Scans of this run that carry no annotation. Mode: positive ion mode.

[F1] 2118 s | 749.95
|m/z|abundance|
|:-:|:-:|
|528.94|0.11|
|550.97|0.10|
|581.06|0.12|
|582.23|0.05|
|591.15|0.28|
|653.94|0.26|
|665.26|0.18|
|694.25|0.10|
|731.08|0.10|
|732.22|0.16|
|733.85|0.26|
|750.13|1.00|

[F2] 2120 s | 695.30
|m/z|abundance|
|:-:|:-:|
|359.70|0.06|
|363.46|0.07|
|480.87|0.10|
|482.11|0.12|
|483.07|0.13|
|576.74|0.08|
|578.03|0.13|
|579.00|0.11|
|594.92|0.18|
|596.01|0.55|
|596.97|0.10|
|623.13|0.09|
|660.19|0.14|
|695.28|1.00|

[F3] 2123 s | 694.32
|m/z|abundance|
|:-:|:-:|
|308.39|0.02|
|380.92|0.04|
|480.10|0.04|
|481.31|0.03|
|482.05|0.14|
|549.03|0.03|
|551.94|0.03|
|577.06|0.21|
|578.24|0.13|
|595.09|1.00|
|596.04|0.33|
|622.12|0.09|
|623.10|0.03|
|694.17|0.77|

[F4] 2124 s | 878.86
|m/z|abundance|
|:-:|:-:|
|627.50|0.12|
|643.99|0.20|
|682.94|0.25|
|696.17|0.20|
|709.49|0.21|
|718.95|0.31|
|769.36|0.41|
|821.58|0.35|
|861.28|0.12|
|876.83|1.00|

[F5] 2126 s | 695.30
|m/z|abundance|
|:-:|:-:|
|480.05|0.02|
|481.28|0.04|
|481.91|0.11|
|483.17|0.06|
|553.94|0.02|
|577.16|0.12|
|578.22|0.05|
|579.02|0.03|
|595.06|0.17|
|596.03|0.43|
|597.24|0.07|
|623.62|0.04|
|626.87|0.02|
|695.20|1.00|

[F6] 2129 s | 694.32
|m/z|abundance|
|:-:|:-:|
|341.05|0.05|
|478.78|0.02|
|480.12|0.07|
|482.06|0.30|
|483.05|0.03|
|540.19|0.02|
|550.06|0.07|
|552.21|0.02|
|577.02|0.38|
|578.11|0.14|
|595.04|0.87|
|596.04|0.38|
|622.25|0.05|
|694.15|1.00|

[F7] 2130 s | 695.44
|m/z|abundance|
|:-:|:-:|
|372.92|0.03|
|479.90|0.07|
|481.16|0.04|
|482.09|0.06|
|483.03|0.17|
|483.88|0.03|
|566.89|0.02|
|577.14|0.06|
|578.10|0.27|
|595.01|0.22|
|596.06|0.36|
|597.05|0.13|
|678.10|0.03|
|695.27|1.00|

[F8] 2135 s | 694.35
|m/z|abundance|
|:-:|:-:|
|344.43|0.02|
|480.16|0.04|
|481.19|0.02|
|482.02|0.32|
|483.14|0.09|
|577.08|0.47|
|577.99|0.03|
|595.05|0.78|
|596.08|0.39|
|622.15|0.11|
|623.04|0.05|
|648.28|0.03|
|694.18|1.00|

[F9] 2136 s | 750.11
|m/z|abundance|
|:-:|:-:|
|256.72|0.15|
|323.67|0.21|
|339.29|0.15|
|436.85|0.18|
|468.98|0.13|
|555.70|0.53|
|566.96|1.00|
|575.60|0.30|
|581.44|0.65|
|617.57|0.24|
|714.75|0.10|
|731.42|0.09|
|732.30|0.21|
|750.04|0.95|

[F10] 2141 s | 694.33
|m/z|abundance|
|:-:|:-:|
|308.77|0.03|
|344.68|0.02|
|381.13|0.03|
|482.06|0.18|
|483.09|0.07|
|576.98|0.37|
|578.04|0.06|
|593.02|0.03|
|594.49|0.06|
|595.10|1.00|
|596.09|0.31|
|622.00|0.04|
|623.07|0.02|
|694.18|0.72|

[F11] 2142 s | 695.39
|m/z|abundance|
|:-:|:-:|
|480.24|0.03|
|482.09|0.07|
|483.02|0.23|
|577.12|0.06|
|578.12|0.18|
|579.12|0.06|
|595.06|0.02|
|595.95|0.71|
|596.99|0.06|
|623.00|0.03|
|649.90|0.02|
|676.33|0.02|
|695.09|1.00|

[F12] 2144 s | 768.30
|m/z|abundance|
|:-:|:-:|
|412.22|0.32|
|418.92|0.18|
|441.95|0.27|
|573.71|1.00|
|614.78|0.41|
|660.39|0.07|
|709.86|0.28|
|736.49|0.14|
|749.44|0.15|
|768.32|0.57|

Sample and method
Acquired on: LCQ Classic
Preparation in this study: Cyanobacterial extracts fractionated into nine fractions by polarity; LC-MS/MS on an LCQ Classic.
This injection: material: barbamide; run type: standard
Title: Molecular networking as a dereplication strategy-Figure 3
Accession: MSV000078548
